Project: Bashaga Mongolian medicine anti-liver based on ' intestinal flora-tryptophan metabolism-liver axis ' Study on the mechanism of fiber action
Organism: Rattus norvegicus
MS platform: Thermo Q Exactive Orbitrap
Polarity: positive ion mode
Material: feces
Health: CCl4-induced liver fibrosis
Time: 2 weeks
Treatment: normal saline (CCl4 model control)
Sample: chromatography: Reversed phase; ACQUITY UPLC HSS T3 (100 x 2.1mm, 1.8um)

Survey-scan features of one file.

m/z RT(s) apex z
263.164 415 1.5e6 -
299.258 415 5.2e5 -
233.190 415 2.5e5 -
302.186 415 2.3e5 -
472.351 415 1.4e5 -
219.138 415 1.3e5 -
259.206 415 1.2e5 -
419.331 417 9.1e5 1
293.211 417 7.1e5 1
441.373 417 3.0e5 -
397.310 417 2.7e5 -
203.143 417 2.2e5 -
374.327 417 2.1e5 -
311.222 417 1.7e5 -
225.029 417 1.6e5 -
231.175 417 1.4e5 -
545.323 417 9.7e4 -
158.154 417 9.2e4 -
110.522 420 1.1e6 -
498.327 420 8.0e5 1
391.246 420 6.8e5 1
476.275 420 6.8e5 -
342.337 420 5.1e5 -
359.185 420 2.3e5 -
526.302 420 1.9e5 -
690.404 420 1.9e5 -
208.039 420 1.2e5 -
281.248 422 5.3e5 1
369.263 422 1.2e5 -
174.957 422 9.8e4 -
439.321 424 8.4e5 -
394.278 424 6.8e5 1
263.237 424 4.6e5 -
209.096 424 3.4e5 -
411.326 424 2.8e5 -
195.081 424 2.5e5 -
197.096 424 2.4e5 -
393.315 424 2.1e5 -
200.201 426 1.5e6 -
473.363 426 9.1e5 1
132.035 426 2.5e5 -
417.337 426 2.5e5 -
239.164 426 1.8e5 -
496.340 428 1.2e6 -
358.368 428 7.0e5 -
484.266 428 6.0e5 -
449.328 428 1.3e5 -
124.087 431 1.7e6 -
462.298 431 1.5e6 1
466.335 431 1.1e6 1
459.348 431 8.9e5 -
386.327 431 2.7e5 -
427.321 431 2.1e5 -
399.326 433 1.4e6 1
485.249 433 1.0e6 1
507.231 433 6.5e5 -
326.378 433 6.2e5 -
495.309 433 3.2e5 -
401.288 433 3.0e5 -
314.342 433 2.9e5 -
719.447 433 2.4e5 -
895.450 433 2.1e5 -
307.227 433 2.0e5 -
891.498 433 1.9e5 -
243.211 433 1.8e5 -
293.175 433 1.8e5 -
421.317 433 1.7e5 -
394.290 433 1.7e5 -
237.185 433 1.7e5 -
325.238 433 1.7e5 -
330.337 433 1.6e5 -
217.159 433 1.5e5 -
632.362 433 1.5e5 -
235.206 433 1.4e5 -
271.206 433 1.4e5 -
358.295 433 1.3e5 -
437.305 433 1.1e5 -
441.300 433 1.0e5 -
225.148 433 1.0e5 -
219.174 435 1.4e6 -
318.706 435 1.1e6 -
263.201 435 1.0e6 -
454.267 435 9.8e5 -
207.175 435 9.1e5 -
409.347 435 9.1e5 1
189.164 435 7.7e5 -
149.133 435 7.6e5 -
427.357 435 7.4e5 1
201.164 435 6.8e5 -
331.263 435 6.7e5 -
195.175 435 5.7e5 -
203.180 435 5.6e5 -
135.117 435 5.2e5 -
175.148 435 4.7e5 -
215.180 435 4.5e5 -
233.190 435 4.3e5 -
177.164 435 3.9e5 -
193.159 435 3.8e5 -
205.159 435 3.8e5 -
147.117 435 3.3e5 -
